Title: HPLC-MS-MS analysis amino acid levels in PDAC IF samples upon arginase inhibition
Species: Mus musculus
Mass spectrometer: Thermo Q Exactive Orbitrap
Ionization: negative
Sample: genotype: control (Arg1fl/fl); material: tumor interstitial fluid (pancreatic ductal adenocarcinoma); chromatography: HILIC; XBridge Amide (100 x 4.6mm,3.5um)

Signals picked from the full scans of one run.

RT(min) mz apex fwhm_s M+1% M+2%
11.88 153.030 1.7e4 13 - -
11.90 138.113 7.3e4 7 - -
11.93 138.101 1.3e5 32 - -
11.93 189.124 1.2e5 22 - -
11.93 304.188 2.4e4 25 - -
11.93 151.052 1.8e4 10 - -
11.95 125.900 4.9e4 31 - -
11.95 60.020 3.7e4 12 - -
11.95 170.902 3.0e4 61 - -
11.95 306.181 2.0e4 9 - -
11.95 187.120 1.9e4 24 - -
11.98 122.025 4.9e4 105 - -
11.98 307.151 4.0e4 32 - -
11.98 251.089 3.5e4 25 - -
11.98 322.155 2.1e4 16 - -
11.98 165.067 1.9e4 12 - -
11.98 269.249 1.9e4 33 - -
11.98 258.182 1.9e4 10 - -
12.00 145.104 7.8e4 28 - -
12.00 121.013 2.6e4 26 - -
12.00 138.072 2.0e4 19 - -
12.00 241.217 1.9e4 56 - -
12.00 145.118 1.6e4 28 - -
12.03 152.109 1.7e5 27 - -
12.03 133.009 4.6e4 56 - -
12.03 182.116 3.1e4 25 - -
12.03 138.078 2.6e4 26 - -
12.03 174.041 1.8e4 46 - -
12.03 123.027 1.6e4 16 - -
12.03 115.021 1.6e4 31 - -
12.05 146.096 6.3e4 28 - -
12.05 219.089 4.9e4 27 - -
12.05 60.015 2.0e4 43 - -
12.05 164.036 1.6e4 10 - -
12.05 157.062 1.6e4 15 - -
12.05 151.040 1.5e4 26 - -
12.08 74.025 6.2e5 55 - -
12.08 182.109 1.0e5 30 - -
12.08 315.042 8.1e4 206 - -
12.08 281.090 6.4e4 31 - -
12.08 241.086 4.9e4 34 - -
12.08 152.115 4.3e4 27 - -
12.10 137.105 6.8e5 15 - -
12.10 319.064 3.5e4 28 - -
12.10 161.093 2.0e4 25 - -
12.10 221.086 1.9e4 27 - -
12.10 257.045 1.8e4 30 - -
12.12 227.101 9.7e4 30 - -
12.12 327.078 2.0e4 19 - -
12.12 145.078 1.8e4 15 - -
12.12 138.058 1.7e4 19 - -
12.12 130.059 1.6e4 58 - -
12.15 173.104 7.1e5 31 6 -
12.15 138.089 1.8e5 15 - -
12.15 145.092 7.8e4 24 - -
12.15 89.037 3.5e4 13 - -
12.15 209.081 1.7e4 24 - -
12.15 156.030 1.7e4 24 - -
12.15 328.164 1.6e4 12 - -
12.15 219.031 1.6e4 18 - -
12.17 159.114 3.3e5 27 10 -
12.17 243.075 9.6e4 28 - -
12.17 145.094 5.4e4 22 - -
12.17 235.115 3.0e4 33 - -
12.17 137.024 2.9e4 25 - -
12.17 371.105 2.0e4 24 - -
12.17 187.061 1.9e4 15 - -
12.17 183.104 1.8e4 21 - -
12.17 306.181 1.5e4 10 - -
12.20 265.116 4.8e4 31 - -
12.20 60.020 3.2e4 15 - -
12.20 282.252 2.7e4 121 - -
12.20 169.047 1.4e4 21 - -
12.22 196.054 3.8e4 21 - -
12.22 155.009 1.6e4 15 - -
12.22 145.282 1.5e4 16 - -
12.25 112.052 7.0e5 50 - -
12.25 89.034 5.3e4 13 - -
12.25 88.936 4.7e4 29 - -
12.25 61.020 3.5e4 18 - -
12.25 203.057 2.9e4 33 - -
12.25 222.098 2.5e4 121 - -
12.25 88.634 1.9e4 12 - -
12.25 63.993 1.8e4 118 - -
12.25 83.014 1.5e4 31 - -
12.25 141.192 1.5e4 12 - -
12.27 92.928 1.4e5 18 - -
12.27 130.051 1.3e5 16 - -
12.27 108.902 5.7e4 116 - -
12.27 271.081 2.3e4 25 - -
12.27 121.014 2.2e4 24 - -
12.27 140.986 2.2e4 7 - -
12.27 140.973 2.0e4 9 - -
12.27 126.020 1.5e4 27 - -
12.27 108.029 1.5e4 10 - -
12.30 249.100 1.7e4 12 - -
12.30 145.090 1.6e4 18 - -
12.32 89.002 9.3e4 28 - -
12.32 137.027 1.5e4 9 - -
12.35 119.038 4.9e4 19 - -
12.35 125.900 3.8e4 28 - -
12.35 155.007 1.8e4 44 - -
12.40 98.972 6.8e5 25 - -
12.40 178.945 6.3e4 51 - -
12.40 88.039 2.6e4 12 - -
12.40 296.937 2.1e4 30 - -
12.40 238.912 2.0e4 32 - -
12.40 140.986 1.7e4 11 - -
12.40 138.113 1.7e4 21 - -
12.40 151.040 1.5e4 12 - -
12.42 89.047 9.5e4 20 - -
12.42 133.010 3.1e4 40 - -
12.42 174.041 1.7e4 14 - -
12.42 222.015 1.6e4 16 - -
12.45 89.036 4.7e4 11 - -
12.45 130.092 1.9e4 36 - -
12.45 119.031 1.7e4 15 - -
12.45 108.042 1.6e4 15 - -
12.47 74.033 1.5e4 152 - -
12.47 99.020 1.4e4 12 - -
12.50 89.016 5.5e4 12 - -
12.50 236.916 2.8e4 59 - -
12.50 138.051 2.1e4 9 - -
12.50 237.989 1.9e4 35 - -
12.50 177.949 1.6e4 10 - -
12.50 113.036 1.4e4 30 - -
12.52 140.973 1.8e4 9 - -
12.57 125.900 3.5e4 24 - -
12.60 87.009 4.1e5 11 - -
12.60 61.020 3.4e4 9 - -
12.62 323.146 3.2e4 23 - -
12.62 196.054 2.0e4 41 - -
12.62 100.040 1.7e4 53 - -
12.62 96.009 1.4e4 17 - -
12.65 89.201 5.1e4 6 - -
12.65 135.030 4.6e4 40 - -
12.65 140.986 2.4e4 24 - -
12.68 88.937 2.3e4 53 - -
12.70 89.021 6.5e4 21 - -
12.70 89.015 5.5e4 29 - -
12.73 89.417 3.5e4 12 - -
12.73 88.634 3.3e4 23 - -
12.73 398.032 2.1e4 45 - -
12.78 290.904 1.6e4 51 - -
12.80 112.052 6.2e5 12 - -
12.80 142.999 9.9e4 11 - -
12.80 88.849 7.2e4 8 - -
12.80 155.008 1.9e4 33 - -
12.80 130.092 1.6e4 8 - -
12.80 270.935 1.6e4 67 - -
12.83 74.025 5.6e5 29 - -
12.83 141.012 5.2e4 32 - -
12.83 89.418 1.9e4 12 - -
12.83 236.005 1.6e4 54 - -
12.83 253.978 1.4e4 11 - -
12.85 89.034 4.7e4 18 - -
12.85 156.984 3.0e4 85 - -
12.85 140.986 2.4e4 23 - -
12.85 173.130 1.8e4 29 - -
12.85 312.898 1.4e4 8 - -
12.85 89.007 1.4e4 38 - -
12.88 61.020 3.7e4 20 - -
12.88 228.000 2.7e4 67 - -
12.88 130.082 1.6e4 53 - -
12.91 125.900 3.7e4 35 - -
12.91 85.005 1.6e4 95 - -
12.91 233.924 1.5e4 18 - -
12.93 89.002 9.1e4 17 - -
12.93 89.200 6.4e4 6 - -
12.93 88.849 5.6e4 11 - -
12.93 154.995 1.9e4 38 - -
12.93 175.953 1.4e4 25 - -
12.95 142.999 1.0e5 9 - -
12.95 119.030 2.5e4 97 - -
12.95 215.015 1.4e4 41 - -
12.95 113.036 1.4e4 58 - -
12.98 285.271 1.9e4 87 - -
12.98 272.775 1.4e4 43 - -
13.01 98.972 3.6e5 37 - -
13.03 146.966 1.2e5 43 - -
13.03 142.999 1.1e5 26 - -
13.03 89.034 4.6e4 28 - -
13.03 110.899 3.7e4 81 - -
13.06 141.011 5.2e4 20 - -
13.11 88.850 6.3e4 6 - -
13.11 278.929 1.8e4 15 - -
13.13 136.101 1.8e4 89 - -
13.13 138.056 1.4e4 64 - -
13.16 98.967 5.4e5 70 - -
13.16 87.009 4.5e5 28 - -
13.16 89.002 1.0e5 31 - -
13.16 215.033 6.8e4 6 - -
13.16 268.779 4.3e4 51 - -
13.16 124.007 3.6e4 9 - -
13.16 254.015 3.6e4 57 - -
13.16 108.043 1.5e4 35 - -
13.16 311.169 1.4e4 66 - -
13.16 243.098 1.4e4 17 - -
13.19 114.936 5.1e4 51 - -
13.21 121.014 2.6e4 87 - -
